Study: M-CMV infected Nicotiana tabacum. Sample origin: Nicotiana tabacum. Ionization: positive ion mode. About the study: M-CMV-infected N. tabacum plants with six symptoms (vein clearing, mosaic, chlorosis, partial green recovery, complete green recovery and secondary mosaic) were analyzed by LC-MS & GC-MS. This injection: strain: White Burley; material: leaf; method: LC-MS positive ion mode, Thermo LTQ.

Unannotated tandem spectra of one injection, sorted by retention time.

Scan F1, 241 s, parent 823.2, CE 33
# strong [above 20% of base peak]
538.3 627.4 659.3 660.4 698.3 700.1 805.5
# medium [5-20%]
506.4 536.4 628.4 643.5 658.7 661.4 666.4 699.2 772.7 773.5 789.4 790.5 791.4 803.7 804.7
# weak [below 5%]
504.5 505.7 508.5 550.6 611.5 629.5 641.7 642.5 667.5 668.3 670.6 741.1 747.2 788.6

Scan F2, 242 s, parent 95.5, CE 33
# strong [above 20% of base peak]
94.9 95.9

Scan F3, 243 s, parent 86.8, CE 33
# strong [above 20% of base peak]
86.9
# weak [below 5%]
68.9

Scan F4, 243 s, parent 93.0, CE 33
# strong [above 20% of base peak]
92.9
# weak [below 5%]
60.8 75.0

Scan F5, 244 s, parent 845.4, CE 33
# strong [above 20% of base peak]
813.5 814.5
# medium [5-20%]
690.5 722.4
# weak [below 5%]
650.5 691.5 723.5 811.6 827.3

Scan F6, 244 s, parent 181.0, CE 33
# strong [above 20% of base peak]
132.9 134.0 163.0
# medium [5-20%]
135.0
# weak [below 5%]
131.9 148.9 160.8 162.0

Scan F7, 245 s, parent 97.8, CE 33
# strong [above 20% of base peak]
97.8
# weak [below 5%]
68.8

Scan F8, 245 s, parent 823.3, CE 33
# strong [above 20% of base peak]
538.2 627.3 628.5 659.3 660.4 661.3 700.3 773.6 791.5 803.4 804.5 805.4
# medium [5-20%]
303.3 506.4 611.4 641.4 642.5 643.4 668.4 682.3 789.4 790.7
# weak [below 5%]
285.1 583.4 584.5 629.5 649.8 698.4 772.6 806.7

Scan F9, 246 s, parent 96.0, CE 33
# strong [above 20% of base peak]
94.9 95.9

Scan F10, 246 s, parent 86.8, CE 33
# strong [above 20% of base peak]
85.9 87.0

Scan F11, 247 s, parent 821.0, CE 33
# strong [above 20% of base peak]
627.4 659.3 803.5
# medium [5-20%]
583.4 641.6 789.4
# weak [below 5%]
285.3 303.4 599.6

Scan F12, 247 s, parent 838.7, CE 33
# strong [above 20% of base peak]
643.3 675.3 714.4 715.4 805.4 806.5 811.7 819.3 820.5
# medium [5-20%]
640.9 644.4 658.7 676.4 677.3 682.5 705.0 773.5 792.6 793.6 799.6 802.6 807.6 821.5 825.7
# weak [below 5%]
522.5 657.6 659.8 716.5 719.5 762.3 779.6 788.7 789.4 791.4 801.7 815.9
